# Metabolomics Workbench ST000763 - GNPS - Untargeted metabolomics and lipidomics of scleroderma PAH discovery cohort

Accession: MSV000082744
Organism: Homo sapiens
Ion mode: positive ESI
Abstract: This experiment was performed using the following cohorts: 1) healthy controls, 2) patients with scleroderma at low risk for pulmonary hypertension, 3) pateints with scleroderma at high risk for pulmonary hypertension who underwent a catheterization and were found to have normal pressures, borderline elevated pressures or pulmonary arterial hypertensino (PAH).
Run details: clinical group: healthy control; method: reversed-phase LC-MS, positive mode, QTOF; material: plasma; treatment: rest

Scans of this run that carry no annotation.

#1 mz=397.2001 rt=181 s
	(119.0868 100)
	(135.0835 5)
	(207.0996 18)
	(256.9572 7)
	(263.1263 28)
	(297.0933 29)
	(314.1728 23)

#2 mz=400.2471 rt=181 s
	(88.1122 100)
	(89.0632 7)
	(176.0277 5)
	(199.0795 17)
	(299.1587 6)
	(339.9754 4)
	(383.2731 9)

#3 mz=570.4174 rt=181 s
	(133.0855 6)
	(263.2453 5)
	(377.3432 53)
	(385.2028 4)
	(442.9982 5)
	(459.0217 5)
	(481.4513 10)
	(499.4526 32)
	(517.3492 18)
	(517.4580 27)
	(535.4682 24)
	(553.3337 7)
	(553.3671 16)
	(553.4077 5)
	(553.4297 8)
	(553.4631 20)
	(553.4827 41)
	(570.4133 100)

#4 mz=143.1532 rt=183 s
	(59.0621 12)
	(60.0491 1)
	(84.0821 6)
	(101.1088 12)
	(102.0908 1)
	(143.1547 100)

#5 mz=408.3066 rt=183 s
	(149.0239 100)
	(167.0325 11)
	(195.1241 5)
	(221.1744 8)
	(250.1771 9)
	(266.1756 5)
	(279.1553 6)
	(325.1486 4)
	(391.2854 70)

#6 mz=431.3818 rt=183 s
	(59.0651 27)
	(84.0796 13)
	(88.1145 56)
	(89.1147 13)
	(109.1006 29)
	(131.0907 32)
	(151.0752 26)
	(173.1458 46)
	(175.1098 9)
	(201.1624 20)
	(226.1879 42)
	(348.2360 52)
	(371.1711 27)
	(373.1969 54)
	(385.3514 28)
	(396.3535 56)
	(413.3607 100)
	(431.3835 44)

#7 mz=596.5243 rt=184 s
	(279.2313 4)
	(403.3584 5)
	(533.4556 5)
	(543.4844 20)
	(561.4857 100)
	(579.4950 36)
	(596.5272 30)

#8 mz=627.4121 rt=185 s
	(59.0631 8)
	(167.0701 11)
	(219.1750 62)
	(433.3603 15)
	(433.3896 9)
	(434.3745 81)
	(610.4017 100)
	(619.5045 13)

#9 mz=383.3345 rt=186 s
	(323.2261 100)
	(383.3289 23)

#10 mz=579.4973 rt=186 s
	(184.0707 5)
	(449.3521 3)
	(525.4633 3)
	(543.4745 10)
	(561.4790 65)
	(579.4916 100)

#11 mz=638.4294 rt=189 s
	(59.0625 15)
	(184.0730 1)
	(293.2061 1)
	(307.1127 1)
	(363.1714 3)
	(419.2450 1)
	(475.2942 1)
	(526.1940 3)
	(567.4622 1)
	(582.2477 4)
	(593.3678 3)
	(603.4858 1)
	(620.2839 1)
	(621.2995 6)
	(621.3212 4)
	(638.4247 100)

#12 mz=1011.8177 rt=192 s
	(309.2068 5)
	(667.5165 84)
	(727.5217 6)
	(727.5436 6)
	(951.6424 6)
	(951.7202 4)
	(951.7996 6)
	(1011.8075 100)
